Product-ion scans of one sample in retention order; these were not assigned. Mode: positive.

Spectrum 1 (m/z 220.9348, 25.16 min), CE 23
#M/Z,int
90.9766,100
151.1674,16
165.0715,16
193.1521,17

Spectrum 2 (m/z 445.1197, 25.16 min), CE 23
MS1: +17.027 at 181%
#M/Z,int
104.1146,58
195.2411,68
217.1905,60
359.0276,100

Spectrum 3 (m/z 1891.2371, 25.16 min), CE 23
#M/Z,int
179.4546,79
183.0863,92
263.2801,80
387.6017,87
545.1702,100
590.4435,85
607.9697,94
815.3639,90
1815.2042,91

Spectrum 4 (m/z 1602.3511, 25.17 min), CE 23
#M/Z,int
202.0655,100
297.8128,57
338.7937,79
338.8855,56
377.5574,67
500.7519,67
505.8984,61
639.6905,73

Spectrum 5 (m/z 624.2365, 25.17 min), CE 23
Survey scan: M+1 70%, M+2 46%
#M/Z,int
171.0168,87
213.0523,99
254.1823,85
256.7771,94
329.1660,100
427.1000,88
455.3444,97

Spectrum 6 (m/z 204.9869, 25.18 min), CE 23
#M/Z,int
70.9043,10
88.9783,19
163.0193,9
169.1409,11
201.0698,13
202.0656,17
204.9870,100

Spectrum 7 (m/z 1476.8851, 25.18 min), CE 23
#M/Z,int
555.8323,83
639.1501,82
933.0988,88
1314.1127,100

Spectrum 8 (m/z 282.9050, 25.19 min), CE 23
#M/Z,int
57.9780,100
65.0890,95

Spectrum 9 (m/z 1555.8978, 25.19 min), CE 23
#M/Z,int
202.0886,100
227.0686,53
257.7755,56
363.3198,51
799.4347,53
910.1825,60
997.6461,58

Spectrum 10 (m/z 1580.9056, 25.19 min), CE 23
#M/Z,int
201.6296,75
211.9233,69
225.3077,75
495.5912,73
565.0668,100
696.4493,77

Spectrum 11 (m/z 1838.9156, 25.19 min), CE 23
#M/Z,int
160.7479,83
179.9706,92
195.3514,83
330.4388,91
342.7503,74
346.6336,84
401.6890,93
436.8691,87
530.8863,85
913.9422,100
1484.9867,87

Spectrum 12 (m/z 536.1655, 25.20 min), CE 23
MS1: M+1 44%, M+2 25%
#M/Z,int
78.0131,18
113.0361,19
114.1006,17
202.0658,35
281.0513,33
299.0616,100
415.0353,31
503.1083,33

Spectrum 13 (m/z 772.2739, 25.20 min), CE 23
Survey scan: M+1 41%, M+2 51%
#M/Z,int
123.0759,74
222.1139,89
253.9374,89
260.0331,83
280.1849,78
615.6043,97
643.0106,84
695.7546,100
706.1270,97

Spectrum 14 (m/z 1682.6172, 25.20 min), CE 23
#M/Z,int
169.6039,82
285.5825,92
569.3044,85
612.2853,87
665.2623,85
1150.2563,100
1151.6407,97

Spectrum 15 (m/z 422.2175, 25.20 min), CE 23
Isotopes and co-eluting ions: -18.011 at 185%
#M/Z,int
110.0604,88
130.1412,87
140.1388,85
148.9725,97
226.2468,100
419.2405,93

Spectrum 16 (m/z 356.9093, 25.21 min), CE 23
#M/Z,int
54.9325,90
56.9072,98
120.0649,82
154.1525,100
178.8241,90
299.0331,88

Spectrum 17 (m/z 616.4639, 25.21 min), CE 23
#M/Z,int
82.9758,84
140.8359,95
140.9811,79
140.9882,80
214.0415,89
219.2621,93
252.9556,100
268.8396,90
344.9358,82
534.0287,84

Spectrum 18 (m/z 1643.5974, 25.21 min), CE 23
#M/Z,int
232.8639,76
336.0797,70
401.4209,67
718.0911,74
1254.5430,76
1310.6062,89
1312.3490,100
1578.8092,78
1579.0654,81

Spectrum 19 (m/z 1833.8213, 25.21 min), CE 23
#M/Z,int
298.9453,66
308.0439,74
340.5913,75
387.3914,66
407.7175,74
421.6459,69
441.7686,66
650.7978,74
745.0176,70
772.4811,80
972.6975,76
1468.4364,77
1498.1968,100

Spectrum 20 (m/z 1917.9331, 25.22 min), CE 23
#M/Z,int
151.1410,87
213.6287,79
380.2326,85
501.2370,82
518.4228,92
1043.3636,100

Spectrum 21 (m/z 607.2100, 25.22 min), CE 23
#M/Z,int
89.1148,85
227.9350,82
251.1500,94
471.4662,85
552.4337,89
562.1900,100
578.1024,83

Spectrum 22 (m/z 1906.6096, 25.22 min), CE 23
#M/Z,int
163.0083,96
215.0606,71
216.6367,68
246.5601,76
288.3203,76
368.5469,75
382.0287,78
470.1293,67
498.1114,73
919.3594,100
1319.6471,89
1551.7063,91

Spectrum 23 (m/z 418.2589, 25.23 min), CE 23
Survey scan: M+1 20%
#M/Z,int
67.9736,94
71.0797,79
73.6204,83
74.1455,93
84.4901,79
179.4072,83
186.2621,86
368.8085,100

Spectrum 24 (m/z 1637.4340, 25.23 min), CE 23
#M/Z,int
180.6618,79
295.7466,76
397.8362,72
750.1713,77
787.3623,100

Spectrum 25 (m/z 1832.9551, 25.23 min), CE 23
#M/Z,int
160.5533,87
186.0166,100
191.6318,97
210.8074,85
261.8324,99
336.6120,95
384.8384,89
412.9577,96
457.2202,95
460.3524,96
469.1329,80
619.8477,87
656.9434,98

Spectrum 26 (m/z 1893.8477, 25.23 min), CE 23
#M/Z,int
167.0168,95
168.6424,84
289.1699,100
1321.1969,93

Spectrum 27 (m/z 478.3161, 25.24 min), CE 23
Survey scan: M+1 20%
#M/Z,int
60.9566,93
74.9705,100
112.1199,81
203.0120,89
225.9467,82
258.8717,78
285.8547,92
310.9661,91

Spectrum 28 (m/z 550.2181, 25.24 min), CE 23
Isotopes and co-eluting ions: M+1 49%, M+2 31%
#M/Z,int
61.1939,91
64.0680,88
71.7544,83
78.1269,87
132.3892,84
137.5625,78
160.7685,100
180.7022,82
194.2885,91

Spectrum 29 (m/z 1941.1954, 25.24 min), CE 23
#M/Z,int
156.5791,86
156.9880,83
163.9568,73
183.8344,81
277.9242,75
282.9535,77
284.5231,77
293.9348,87
788.7850,99
944.6143,89
1312.8768,83
1589.4829,100
1759.6951,85
1845.9717,97

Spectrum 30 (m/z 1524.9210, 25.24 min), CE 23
#M/Z,int
186.7917,94
225.8358,93
243.7701,90
271.1650,78
337.5909,92
363.2163,81
479.0529,80
763.7520,84
1143.6213,91
1343.1434,83
1429.7561,100

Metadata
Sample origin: Homo sapiens
MS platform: Thermo Orbitrap Exploris 240
Time: 48 hours post infection
Material: cultured fibroblast cells
Strain: HFF-hTERT fibroblasts
Treatment: HCMV infection (TB40/E-GFP)
This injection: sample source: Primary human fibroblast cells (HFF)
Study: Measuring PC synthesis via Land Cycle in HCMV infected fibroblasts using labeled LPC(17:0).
